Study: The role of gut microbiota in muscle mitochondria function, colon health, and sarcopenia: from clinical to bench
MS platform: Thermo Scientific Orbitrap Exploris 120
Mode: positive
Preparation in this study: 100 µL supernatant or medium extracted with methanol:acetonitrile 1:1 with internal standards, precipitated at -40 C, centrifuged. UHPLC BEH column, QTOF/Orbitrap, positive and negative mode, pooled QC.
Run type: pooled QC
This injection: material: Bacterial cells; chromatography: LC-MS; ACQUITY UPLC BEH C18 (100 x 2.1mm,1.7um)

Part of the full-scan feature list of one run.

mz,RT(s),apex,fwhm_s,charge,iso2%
315.2,202,5.1e5,2,-,-
257.1,202,5.0e5,4,-,-
821.4,203,4.6e6,3,1,16
320.2,203,3.5e6,2,-,-
786.4,203,1.7e6,3,-,-
776.4,203,1.7e6,3,1,-
865.4,203,1.5e6,3,-,-
372.2,203,1.4e6,2,-,-
235.0,203,1.2e6,2,-,-
786.9,203,1.0e6,3,-,-
774.3,203,9.1e5,2,-,-
275.0,203,6.6e5,3,-,-
798.3,204,2.2e6,3,1,-
887.4,204,1.8e6,3,-,-
316.9,204,1.1e6,3,-,-
273.1,204,5.2e5,3,-,-
225.0,204,5.6e6,3,-,-
389.0,204,2.3e6,3,-,-
307.0,204,2.0e6,3,-,-
471.1,204,1.2e6,2,-,-
553.1,204,1.1e6,4,1,-
635.1,204,6.9e5,4,-,-
221.1,204,5.5e5,3,-,-
245.0,205,7.2e6,3,-,-
322.0,205,7.1e6,3,-,-
737.1,205,6.6e6,3,-,-
409.1,205,6.5e6,3,-,-
256.0,205,6.3e6,3,-,-
486.0,205,5.8e6,3,-,-
404.0,205,4.9e6,3,-,-
819.1,205,4.6e6,3,-,-
901.1,205,3.2e6,2,-,-
556.0,205,2.6e6,4,-,-
766.1,205,2.3e6,3,-,-
553.5,205,2.0e6,4,-,-
674.0,205,1.9e6,6,-,-
652.5,205,1.7e6,3,-,-
755.9,205,1.6e6,3,-,-
775.5,205,1.5e6,3,-,-
285.0,205,1.4e6,9,-,-
592.0,205,1.3e6,6,-,-
570.5,205,1.2e6,3,-,-
667.2,205,1.1e6,4,-,-
852.5,205,9.5e5,3,-,-
531.0,205,9.4e5,2,-,-
811.5,205,9.0e5,3,-,-
749.5,205,8.4e5,5,-,-
362.0,205,8.2e5,3,-,-
688.5,205,8.0e5,4,-,-
571.1,205,6.2e5,6,-,-
814.0,206,6.6e6,4,-,-
582.5,206,6.0e6,3,-,-
896.0,206,5.1e6,3,1,-
664.5,206,4.7e6,3,-,-
623.5,206,4.6e6,3,-,-
954.0,206,4.4e6,3,1,-
705.5,206,3.9e6,3,-,-
720.0,206,3.7e6,3,-,-
541.5,206,3.6e6,3,-,-
787.5,206,3.4e6,3,1,-
638.0,206,3.4e6,2,-,-
978.0,206,3.1e6,3,1,-
746.5,206,3.1e6,3,-,-
828.5,206,3.0e6,3,1,-
869.5,206,3.0e6,3,-,-
802.0,206,2.8e6,3,1,-
1036.1,206,2.8e6,3,-,-
734.5,206,2.6e6,2,-,-
855.0,206,2.5e6,3,-,-
594.5,206,2.5e6,4,-,-
758.5,206,2.5e6,3,-,-
816.5,206,2.4e6,3,-,-
693.5,206,2.4e6,3,-,-
747.0,206,2.2e6,3,-,-
799.5,206,2.2e6,3,-,-
881.5,206,2.2e6,3,-,-
898.5,206,2.2e6,3,-,-
717.5,206,2.0e6,4,-,-
884.0,206,1.9e6,3,1,-
583.0,206,1.9e6,3,-,-
676.5,206,1.9e6,3,-,-
635.5,206,1.9e6,3,-,-
966.0,206,1.7e6,3,1,-
920.0,206,1.6e6,4,-,-
910.5,206,1.5e6,3,-,-
939.5,206,1.5e6,3,-,-
706.0,206,1.5e6,4,-,-
831.5,206,1.4e6,5,-,-
1045.5,206,1.3e6,3,-,-
911.0,206,1.3e6,3,-,-
829.0,206,1.2e6,3,-,-
512.5,206,1.2e6,3,-,-
922.5,206,1.2e6,4,-,-
1048.0,206,1.2e6,2,-,-
817.0,206,1.2e6,3,-,-
870.0,206,1.2e6,5,-,-
1019.5,206,1.2e6,3,-,-
776.0,206,1.2e6,3,-,-
729.5,206,1.1e6,4,-,-
913.0,206,1.1e6,4,-,-
925.5,206,1.1e6,3,-,-
684.4,206,1.0e6,4,-,-
992.5,206,9.3e5,3,-,-
1004.5,206,9.0e5,3,-,-
940.0,206,8.9e5,3,-,-
882.0,206,8.9e5,3,-,-
899.0,206,8.6e5,3,-,-
963.5,206,8.3e5,3,-,-
872.5,206,8.1e5,4,-,-
595.0,206,8.1e5,5,-,-
913.5,206,8.0e5,3,-,-
78.7,206,7.8e5,3,-,-
694.0,206,7.8e5,5,-,-
735.0,206,7.4e5,5,-,-
954.5,206,7.3e5,5,-,-
1089.5,206,6.7e5,3,-,-
923.0,206,6.6e5,3,-,-
934.5,206,6.5e5,3,-,-
87.8,206,4.6e5,5,-,-
609.0,206,6.4e6,4,1,-
1007.0,206,5.4e6,3,1,8
949.0,206,5.4e6,3,1,10
691.0,206,4.1e6,4,-,-
773.0,206,3.6e6,4,1,-
826.0,206,3.1e6,3,1,-
744.0,206,3.0e6,4,1,-
662.0,206,2.9e6,3,-,-
1089.0,206,2.6e6,3,1,-
838.0,206,2.1e6,5,-,-
1031.0,206,1.9e6,4,1,-
761.5,206,1.7e6,4,-,-
75.4,206,1.6e6,3,-,-
840.5,206,1.6e6,3,-,-
937.0,206,1.5e6,3,-,-
391.0,206,1.4e6,5,-,-
855.5,206,1.4e6,3,-,-
788.0,206,1.4e6,3,-,-
1113.0,206,1.3e6,3,-,-
841.0,206,1.3e6,4,-,-
908.0,206,1.3e6,4,1,-
884.5,206,1.3e6,3,-,-
796.9,206,1.2e6,5,-,-
990.0,206,1.2e6,3,-,-
1019.0,206,1.1e6,3,-,-
665.0,206,1.0e6,4,-,-
84.6,206,9.1e5,3,-,-
966.5,206,8.6e5,3,-,-
975.5,206,8.3e5,2,-,-
1002.0,206,7.9e5,3,-,-
1002.5,206,6.8e5,3,-,-
800.0,206,6.8e5,4,-,-
1007.5,206,6.6e5,3,-,-
636.0,206,6.3e5,5,-,-
1171.0,206,6.3e5,3,-,-
93.7,206,5.7e5,5,-,-
527.0,207,5.7e6,3,-,-
568.5,207,3.3e6,4,-,-
580.0,207,3.0e6,5,-,-
732.5,207,2.8e6,4,-,-
691.5,207,2.5e6,3,-,-
773.5,207,2.3e6,3,1,-
650.5,207,2.3e6,4,-,-
609.5,207,2.3e6,4,-,-
720.5,207,2.0e6,7,-,-
527.5,207,1.9e6,4,-,-
154.1,207,1.9e6,3,-,-
744.5,207,1.8e6,4,-,-
814.5,207,1.8e6,4,-,-
715.0,207,1.6e6,4,1,-
802.5,207,1.6e6,3,-,-
473.0,207,1.6e6,5,-,-
498.0,207,1.5e6,5,-,-
340.1,207,1.4e6,5,-,-
896.5,207,1.2e6,3,-,-
908.5,207,1.1e6,3,-,-
990.5,207,1.1e6,3,-,-
774.9,207,1.1e6,9,-,-
937.5,207,1.0e6,4,-,-
255.0,207,1.0e6,5,-,-
612.0,207,1.0e6,5,-,-
633.0,207,9.9e5,5,-,-
961.0,207,8.9e5,3,-,-
978.5,207,8.8e5,3,-,-
879.0,207,8.7e5,5,-,-
685.1,207,8.7e5,5,1,-
949.5,207,8.6e5,5,-,-
972.9,207,8.3e5,5,-,-
752.9,207,7.2e5,3,-,-
767.9,207,6.8e5,5,-,-
1101.5,207,6.2e5,3,-,-
78.1,207,5.7e5,5,-,-
743.0,207,5.3e5,6,-,-
932.0,207,5.1e5,4,-,-
767.0,207,4.8e5,3,-,-
738.0,208,6.0e6,3,1,-
176.0,208,4.2e6,3,-,-
820.1,208,3.5e6,3,1,-
726.9,208,3.2e6,5,1,-
644.9,208,2.8e6,5,-,-
808.9,208,2.6e6,5,1,-
597.5,208,2.6e6,5,-,-
638.5,208,2.3e6,4,-,-
902.1,208,2.2e6,3,-,-
226.1,208,2.2e6,9,-,-
703.5,208,1.8e6,3,-,-
679.5,208,1.7e6,5,-,-
785.5,208,1.7e6,3,-,-
556.5,208,1.6e6,3,-,-
579.0,208,1.6e6,7,-,-
890.9,208,1.5e6,5,-,-
826.5,208,1.5e6,4,-,-
633.1,208,1.5e6,2,-,-
509.9,208,1.4e6,6,-,-
815.0,208,1.3e6,4,-,-
721.0,208,1.3e6,3,-,-
258.0,208,1.3e6,3,-,-
984.1,208,1.3e6,3,-,-
867.5,208,1.2e6,4,-,-
539.5,208,1.2e6,5,-,-
136.0,208,1.2e6,3,-,-
621.5,208,1.1e6,3,-,-
639.0,208,1.0e6,5,-,-
756.4,208,1.0e6,2,-,-
662.5,208,9.3e5,5,-,-
797.2,208,8.8e5,3,-,-
838.5,208,8.2e5,4,-,-
920.5,208,7.4e5,5,-,-
879.5,208,6.3e5,5,-,-
850.0,208,6.1e5,5,-,-
120.1,208,6.4e6,8,-,-
562.9,208,2.8e6,5,1,-
480.9,208,1.9e6,6,-,-
415.0,208,1.8e6,8,-,-
268.0,208,1.7e6,3,-,-
387.1,208,1.7e6,3,-,-
74.1,208,1.4e6,11,-,-
145.0,208,1.3e6,7,-,-
692.0,208,1.3e6,3,-,-
102.1,208,1.2e6,7,-,-
715.5,208,1.1e6,3,-,-
715.1,208,1.0e6,3,1,-
580.5,208,9.9e5,5,-,-
465.2,208,9.5e5,2,-,-
633.4,208,8.4e5,3,-,-
661.0,208,8.3e5,6,-,-
550.9,208,8.2e5,6,-,-
832.9,208,7.8e5,3,-,-
443.2,208,6.5e5,3,-,-
566.2,208,5.9e5,3,-,-
768.4,208,5.1e5,5,-,-
242.0,208,5.1e5,3,-,-
333.0,209,2.4e6,5,-,-
398.9,209,2.2e6,5,-,-
240.1,209,2.2e6,3,-,-
218.1,209,1.5e6,3,-,-
668.9,209,6.3e5,3,-,-
392.0,209,6.2e5,3,-,-
310.0,209,4.6e5,4,-,-
250.9,210,3.0e6,5,-,-
200.1,210,1.8e6,2,-,-
266.1,210,1.6e6,3,-,-
316.9,210,1.4e6,5,-,-
394.2,210,1.3e6,2,-,-
250.1,210,9.0e5,3,-,-
386.2,210,7.2e5,4,-,-
438.9,210,5.8e5,3,-,-
496.2,210,5.5e5,3,-,-
389.2,210,3.7e6,2,1,-
125.0,210,2.9e6,3,-,-
304.2,210,1.5e6,4,-,-
346.2,210,1.2e6,2,-,-
598.3,210,1.0e6,3,1,-
252.1,210,1.0e6,4,-,-
219.1,210,7.8e5,3,-,-
310.2,210,7.6e5,3,-,-
368.2,210,7.4e5,3,-,-
474.3,210,7.1e5,3,-,-
274.9,210,7.0e5,3,-,-
211.0,210,5.9e5,4,-,-
380.1,210,5.6e5,3,-,-
402.1,210,4.6e5,2,-,-
305.1,211,3.0e6,5,-,-
265.1,211,2.7e6,7,-,-
514.3,211,2.1e6,3,1,-
220.1,211,1.3e6,2,-,-
536.3,211,1.1e6,3,1,-
234.9,211,9.5e5,4,-,-
358.2,211,8.6e5,3,-,-
554.3,211,5.7e5,12,-,-
584.3,211,5.6e5,7,-,-
103.0,211,5.4e5,3,-,-
668.4,212,5.7e6,3,1,-
690.3,212,3.6e6,4,1,8
282.2,212,2.8e6,5,-,-
197.1,212,2.3e6,5,-,-
198.1,212,1.3e6,3,-,-
249.1,212,1.3e6,3,-,-
203.1,212,8.6e5,4,-,-
712.3,212,7.2e5,3,1,-
199.1,212,6.2e5,9,-,-
659.3,212,5.8e5,5,1,-
525.2,212,5.0e5,3,-,-
395.2,212,6.5e6,3,-,-
585.3,212,5.9e6,3,1,-
243.1,212,5.7e6,3,-,-
227.1,212,4.9e6,3,-,-
371.2,212,3.8e6,3,-,-
294.2,212,3.1e6,3,1,30
607.3,212,2.7e6,3,1,-
332.2,212,2.5e6,3,1,-
463.3,212,1.8e6,3,1,-
175.1,212,1.8e6,5,-,-
417.1,212,1.6e6,3,-,-
354.2,212,1.1e6,3,-,-
1052.5,212,9.7e5,3,1,-
352.2,212,7.1e5,4,-,-
546.3,212,6.3e5,3,-,-
181.1,212,5.4e5,3,-,-
393.2,212,5.4e5,3,-,-
300.2,212,4.7e5,3,-,-
1008.6,213,6.0e6,3,1,13
1030.5,213,5.4e6,3,1,18
234.1,213,3.3e6,3,-,-
256.1,213,2.5e6,3,-,-
144.1,213,1.6e6,3,-,-
1066.1,213,1.4e6,4,1,-
1065.6,213,1.1e6,5,1,-
537.8,213,1.0e6,3,-,-
388.2,213,1.0e6,7,-,-
549.2,213,7.8e5,3,-,-
527.2,213,6.9e5,3,-,-
1077.1,213,6.8e5,5,-,-
1076.6,213,6.6e5,4,1,-
662.3,213,5.6e5,4,1,-
971.0,213,5.3e5,3,1,-
182.1,214,7.1e6,3,-,-
561.3,214,4.3e6,3,1,-
292.2,214,2.9e6,4,1,-
847.9,214,2.7e6,3,1,-
430.2,214,2.6e6,3,1,-
848.4,214,2.5e6,3,1,-
836.9,214,2.4e6,3,1,-
314.1,214,2.2e6,6,-,-
837.4,214,2.0e6,3,1,-
583.3,214,1.7e6,3,-,-
826.5,214,1.7e6,3,1,-
826.0,214,1.6e6,3,1,-
626.3,214,1.4e6,7,1,-
858.9,214,1.1e6,3,1,-
859.4,214,1.0e6,3,1,-
559.3,214,1.0e6,3,-,-
1055.1,214,1.0e6,3,-,-
359.2,214,8.5e5,3,-,-
1054.6,214,7.7e5,3,1,-
479.2,214,7.7e5,3,1,-
452.2,214,6.4e5,3,-,-
869.9,214,6.4e5,3,1,-
603.3,214,6.1e5,3,-,-
497.3,214,5.9e5,7,-,-
519.3,214,5.7e5,5,1,-
223.1,214,4.9e5,3,-,-
76.0,214,2.8e6,3,-,-
301.1,214,2.1e6,3,-,-
375.2,214,1.3e6,3,-,-
576.3,214,1.2e6,7,-,-
323.1,214,1.0e6,4,-,-
656.4,214,7.4e5,3,-,-
307.1,214,5.9e5,3,-,-
460.2,214,5.7e5,3,-,-
612.3,214,5.5e5,3,-,-
551.3,214,5.3e5,5,-,-
298.1,214,4.9e5,3,-,-
1044.1,214,4.7e5,5,-,-
604.3,215,7.0e6,5,1,12
341.1,215,4.7e6,3,1,-
566.3,215,3.6e6,3,1,-
385.2,215,2.7e6,3,-,-
513.3,215,2.6e6,3,-,-
210.0,215,2.2e6,3,-,-
727.3,215,9.0e5,3,1,-
544.3,215,8.4e5,3,-,-
780.5,215,8.0e5,3,1,20
117.1,215,6.3e5,3,-,-
801.4,215,5.9e5,4,-,-
886.5,215,5.9e5,3,-,-
759.4,215,5.8e5,3,1,-
257.1,215,4.9e5,8,-,-
670.3,215,4.8e5,7,-,-
247.1,216,6.4e6,5,-,-
628.3,216,3.2e6,3,1,11
266.1,216,3.1e6,3,1,-
394.2,216,2.6e6,4,-,-
650.3,216,2.3e6,3,1,-
196.1,216,2.1e6,3,-,-
204.1,216,2.1e6,8,-,-
149.0,216,2.0e6,3,-,-
279.1,216,1.8e6,3,-,-
278.2,216,1.7e6,3,-,-
610.3,216,1.6e6,5,1,-
75.0,216,1.6e6,3,-,-
